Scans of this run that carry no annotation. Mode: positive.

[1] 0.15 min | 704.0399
84.960;6
602.031;7
644.011;100
645.018;21
685.977;5

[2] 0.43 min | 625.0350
477.990;5
540.006;11
622.029;100
623.031;18

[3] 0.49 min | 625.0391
477.989;4
540.006;12
558.017;3
622.029;100
623.032;18

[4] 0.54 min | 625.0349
477.990;5
540.005;12
558.017;4
622.029;100
623.031;18

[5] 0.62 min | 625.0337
477.989;4
540.006;11
558.018;3
622.029;100
623.032;17

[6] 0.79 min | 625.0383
477.990;4
540.007;12
558.017;4
622.029;100
623.032;17

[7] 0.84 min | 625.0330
477.990;5
540.006;12
558.017;4
622.029;100
623.032;18

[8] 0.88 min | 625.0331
477.990;5
540.006;12
558.017;4
622.029;100
623.031;17

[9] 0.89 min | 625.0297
477.989;5
540.006;11
558.017;3
622.029;100
623.032;17

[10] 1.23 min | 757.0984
136.073;19
140.068;6
644.013;100
645.013;18
646.018;5

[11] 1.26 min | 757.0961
136.073;14
140.067;7
644.010;100
645.015;12

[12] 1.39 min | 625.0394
477.989;4
540.006;11
558.017;3
622.029;100
623.033;18

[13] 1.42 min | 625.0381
477.989;4
540.007;12
558.017;4
622.029;100
623.032;17

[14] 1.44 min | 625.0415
477.990;4
540.006;12
558.017;4
622.029;100
623.032;18

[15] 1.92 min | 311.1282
84.960;4
181.062;5
197.058;7
199.074;7
235.094;5
247.113;14
249.157;42
265.124;100
266.126;11
283.133;75
284.136;14
301.142;56
302.148;10
311.129;20

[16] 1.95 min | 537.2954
249.160;9
265.121;9
283.135;15
301.145;16
302.146;4
311.127;100
312.132;16
329.139;69
330.143;11
491.293;20
492.288;4

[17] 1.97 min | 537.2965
249.157;18
250.165;5
265.126;14
266.120;5
283.132;23
301.144;8
302.146;4
311.128;100
312.132;17
329.138;46
330.143;8
491.289;18
492.297;5

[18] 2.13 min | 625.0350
477.989;4
540.006;12
558.016;4
622.029;100
623.031;18

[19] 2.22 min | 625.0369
477.989;4
540.006;11
558.015;4
622.028;100
623.032;18

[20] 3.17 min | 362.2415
362.241;100

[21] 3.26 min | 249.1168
100.991;35
126.044;19
139.052;40
145.017;100
161.064;47
163.028;78
181.040;17
183.077;16
189.043;74
205.091;30
207.053;55
227.104;39
233.070;70
249.115;47

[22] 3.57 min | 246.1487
166.019;8
169.087;6
183.045;8
184.026;8
187.096;14
192.120;10
201.126;9
210.130;12
215.131;10
219.131;15
224.140;9
228.139;100
237.144;98
246.149;53

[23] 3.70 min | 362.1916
89.060;100
133.085;86
229.113;31
359.182;52
359.680;43
362.193;85

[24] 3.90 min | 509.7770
89.060;11
133.086;6
177.112;15
305.156;8
393.208;13
437.233;14
449.244;9
450.245;12
450.743;8
481.261;8
493.255;10
506.770;18
507.277;6
509.776;100

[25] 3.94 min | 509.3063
87.043;7
89.059;11
133.084;18
177.112;5
472.256;100
472.756;61
473.262;17
473.761;7

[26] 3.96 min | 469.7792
80.055;8
89.060;98
102.068;12
124.080;9
133.085;100
134.089;10
144.078;21
155.100;8
166.093;9
177.113;50
221.139;17
240.112;9
277.094;13
437.238;8

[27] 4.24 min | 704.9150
87.045;11
89.060;46
101.059;6
131.071;7
133.086;100
145.085;8
175.098;7
177.111;33
481.265;7
525.285;9
569.321;7
613.339;9
644.010;11
701.391;7

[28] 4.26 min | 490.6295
89.060;75
102.067;15
133.085;100
134.090;15
145.085;19
177.112;46
265.080;17
349.181;16
361.180;18
393.207;17
405.211;23
437.234;21
449.235;17
481.261;34

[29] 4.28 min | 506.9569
89.060;100
133.086;85
144.075;27
177.112;46
233.069;16
349.184;22
361.184;15
393.209;19
405.206;15
437.234;43
449.234;31
463.255;13
481.261;51
493.260;35

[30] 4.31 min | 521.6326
89.061;94
131.070;13
133.087;100
144.077;18
166.089;18
177.113;49
361.187;26
393.211;34
405.213;27
437.236;29
449.239;20
481.262;60
482.267;13
493.262;35

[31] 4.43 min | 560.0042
89.060;3
97.102;4
133.086;10
197.118;4
215.127;100
216.131;11
259.154;14
260.159;4
303.180;10
347.206;6
493.152;3
523.313;5

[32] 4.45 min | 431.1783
89.060;1
124.938;14
142.948;1
145.122;1
185.115;4
287.063;13
288.067;1
425.162;1
429.155;1
431.178;100

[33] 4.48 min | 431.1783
89.061;1
124.937;15
185.115;5
186.119;1
287.063;12
288.067;1
431.178;100

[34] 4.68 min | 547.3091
125.098;3
199.133;4
398.219;3
523.168;3
544.391;18
545.394;6
547.310;100

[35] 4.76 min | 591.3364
125.097;3
133.087;3
199.133;16
200.136;5
591.336;100

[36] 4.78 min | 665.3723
255.123;2
319.199;2
463.253;2
540.007;4
622.036;19
623.035;5
665.372;100

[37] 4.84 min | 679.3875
87.043;2
101.059;2
121.074;2
133.086;5
187.112;2
199.133;14
215.130;12
489.195;3
527.139;2
533.164;7
541.181;2
545.156;2
677.393;2
679.390;100

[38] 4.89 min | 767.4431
89.060;3
121.079;1
133.085;4
177.112;2
199.132;9
200.135;3
201.138;1
215.127;10
247.134;1
259.155;2
303.184;2
361.201;2
764.426;3
767.441;100

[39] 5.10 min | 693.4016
133.087;3
213.148;15
214.153;5
693.404;100

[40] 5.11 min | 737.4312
133.088;4
199.133;13
213.151;6
215.150;3
734.424;5
734.478;3
735.426;4
737.430;100

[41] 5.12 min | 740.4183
199.134;14
213.150;7
215.128;3
737.429;100
738.434;48
740.412;13

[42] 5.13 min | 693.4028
89.059;8
133.085;8
213.147;11
214.151;7
288.946;5
691.409;5
693.403;100

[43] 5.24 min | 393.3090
109.101;4
149.133;4
161.134;6
196.166;4
231.209;7
238.254;4
248.236;4
249.222;5
266.248;100
267.252;22
357.289;4
375.299;71
376.304;18
393.311;38

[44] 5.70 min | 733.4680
89.060;2
215.131;3
323.259;11
701.405;3
730.454;6
731.449;5
733.472;100

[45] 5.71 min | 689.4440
128.953;3
323.257;12
689.444;100

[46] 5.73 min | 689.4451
82.946;3
288.921;3
323.260;13
686.401;5
687.375;4
687.429;8
689.445;100

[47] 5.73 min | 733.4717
133.086;3
323.258;6
701.437;2
730.432;3
731.451;3
731.922;2
733.470;100

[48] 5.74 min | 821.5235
239.165;2
323.258;12
324.265;3
818.494;3
819.427;2
819.499;5
821.524;100

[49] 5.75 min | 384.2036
81.072;5
95.084;5
137.132;17
148.039;20
149.022;100
166.051;20
284.161;24

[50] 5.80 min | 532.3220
109.102;6
121.101;5
169.122;5
232.127;5
279.232;8
309.047;7
323.257;28
367.246;5
530.301;8
532.321;100

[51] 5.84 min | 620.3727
331.954;10
351.961;10
353.957;6
393.972;22
413.979;13
415.971;16
455.988;19
457.986;6
475.993;23
477.990;39
478.986;7
540.007;100
541.008;13
558.017;34

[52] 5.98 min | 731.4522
133.086;4
185.149;6
323.262;4
729.413;4
731.455;100

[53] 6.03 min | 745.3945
226.951;2
745.395;100

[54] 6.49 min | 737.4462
110.106;1
133.087;3
200.951;2
307.261;17
308.263;5
309.268;2
481.260;2
525.289;2
671.404;2
690.402;1
734.104;2
734.435;5
734.769;4
737.448;100

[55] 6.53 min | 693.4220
89.060;3
133.087;5
307.263;15
308.265;6
646.047;2
646.385;2
646.712;2
690.075;9
690.410;20
690.740;9
690.913;2
691.074;4
691.411;2
693.420;100

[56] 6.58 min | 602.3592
89.060;10
95.087;5
121.102;5
133.087;8
226.951;7
262.927;7
307.264;20
308.274;4
575.310;6
600.355;15
602.357;100

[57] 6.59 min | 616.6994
89.059;8
307.264;8
329.958;8
331.957;10
351.959;17
393.968;22
413.980;18
415.978;18
455.991;19
475.995;21
477.992;32
540.006;100
558.017;33
616.698;77

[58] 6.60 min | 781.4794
133.086;5
200.951;3
245.219;2
307.264;16
308.273;4
371.163;3
715.441;3
778.469;4
778.956;3
779.462;6
781.481;100

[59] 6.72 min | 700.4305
89.062;1
133.084;2
166.088;2
177.112;2
221.136;2
307.263;6
308.269;4
343.224;5
634.388;10
634.892;7
635.387;1
644.004;2
697.927;1
700.428;100

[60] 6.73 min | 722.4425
133.085;4
166.090;5
307.262;9
308.265;10
343.222;20
344.228;4
590.374;5
656.404;9
656.915;9
720.397;4
722.441;100

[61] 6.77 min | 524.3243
89.061;3
90.976;2
93.069;2
95.086;4
121.101;2
132.984;2
133.086;4
184.075;2
307.264;16
308.266;2
437.235;2
521.315;2
524.325;100

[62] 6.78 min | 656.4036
89.060;2
133.088;3
177.111;2
245.225;1
307.263;12
308.266;4
309.265;1
590.357;2
590.861;2
591.372;2
629.316;1
656.402;100

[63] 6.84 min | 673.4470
200.953;2
216.925;2
227.201;10
307.265;1
336.921;1
607.371;2
607.859;1
608.368;1
671.408;1
673.449;100

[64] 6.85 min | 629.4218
102.067;4
133.086;4
144.077;4
177.111;6
226.952;4
227.200;100
228.202;11
333.186;5
399.236;4
563.336;7
563.837;5
626.381;4
626.888;4
627.873;4

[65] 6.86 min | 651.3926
89.058;3
133.085;3
158.961;2
177.111;2
227.200;9
228.204;3
307.263;7
369.305;2
585.351;18
585.410;2
585.855;8
586.359;2
649.419;2
651.392;100

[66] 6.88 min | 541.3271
89.061;1
133.085;1
227.201;20
228.204;3
475.292;1
541.327;100

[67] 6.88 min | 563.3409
89.059;1
133.085;1
177.113;1
196.086;1
227.200;24
228.201;3
453.274;4
453.784;2
475.283;1
497.300;13
497.800;7
498.302;1
561.396;1
563.340;100

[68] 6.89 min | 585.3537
227.202;21
228.209;4
475.289;21
475.790;8
476.290;5
483.268;5
483.777;2
497.300;8
497.801;4
519.315;17
519.815;13
520.316;3
520.817;3
585.354;100

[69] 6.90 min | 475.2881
89.060;1
133.086;1
227.201;41
228.204;7
472.277;1
475.287;100

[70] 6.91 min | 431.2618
89.060;6
133.087;5
174.072;5
196.085;5
218.099;3
227.200;100
228.204;16
233.068;3
428.253;4
428.754;4
431.261;87

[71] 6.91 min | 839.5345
227.201;2
228.204;1
707.455;1
839.535;100

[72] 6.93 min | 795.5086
227.200;1
228.204;1
663.429;2
795.508;100

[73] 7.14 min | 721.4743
226.953;6
307.263;6
719.438;11
721.470;100

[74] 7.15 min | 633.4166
158.965;3
226.954;3
304.909;2
633.420;100

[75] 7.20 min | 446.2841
443.319;12
443.776;7
446.284;100

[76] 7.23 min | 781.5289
133.087;2
216.921;3
276.230;25
277.234;4
303.232;8
304.244;3
738.434;3
739.106;3
781.529;100

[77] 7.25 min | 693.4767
90.978;1
158.966;1
216.923;2
226.948;3
294.886;1
303.234;2
437.194;2
656.900;1
691.386;1
693.475;100

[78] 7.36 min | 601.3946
105.032;5
200.951;11
319.177;5
599.377;9
601.396;100

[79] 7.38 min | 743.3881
64.979;2
147.047;1
158.965;2
200.950;5
226.949;2
336.928;2
743.387;100

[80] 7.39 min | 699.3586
147.045;2
216.924;1
226.951;2
697.424;1
699.359;100

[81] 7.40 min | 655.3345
200.951;1
226.949;1
653.408;1
655.332;100

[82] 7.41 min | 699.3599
158.964;3
226.946;3
307.262;3
644.011;4
697.417;3
699.357;100

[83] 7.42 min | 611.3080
200.954;1
307.265;1
609.382;1
611.307;100

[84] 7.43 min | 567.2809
158.963;1
226.955;1
567.281;100

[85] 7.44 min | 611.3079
200.951;9
226.952;1
283.266;1
309.276;2
336.921;1
607.880;3
608.404;2
611.308;100

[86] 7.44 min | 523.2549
523.254;100

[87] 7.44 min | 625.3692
393.969;3
455.988;3
475.992;3
477.991;6
540.005;12
558.016;3
622.029;100
623.031;26
625.372;3

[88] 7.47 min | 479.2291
479.229;100

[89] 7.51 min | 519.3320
519.332;100

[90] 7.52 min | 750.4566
87.043;1
89.060;2
133.086;1
216.922;1
307.264;11
308.268;1
569.306;1
647.412;1
684.421;3
684.915;2
748.466;1
750.454;100

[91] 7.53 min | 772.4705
89.061;3
133.087;2
158.963;2
200.950;2
216.923;1
226.950;7
255.228;1
307.262;8
525.301;1
706.425;3
706.941;2
707.438;3
754.120;1
772.469;100

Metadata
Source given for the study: Marine Sediment
Mass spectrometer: impact
Study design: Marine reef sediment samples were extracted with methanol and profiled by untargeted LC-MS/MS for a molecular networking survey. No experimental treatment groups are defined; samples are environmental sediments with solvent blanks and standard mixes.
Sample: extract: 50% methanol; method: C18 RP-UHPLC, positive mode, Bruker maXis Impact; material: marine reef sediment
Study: SEED Sediment Samples Dec 2018
Keywords: Marine Sediment, Reef, Soil
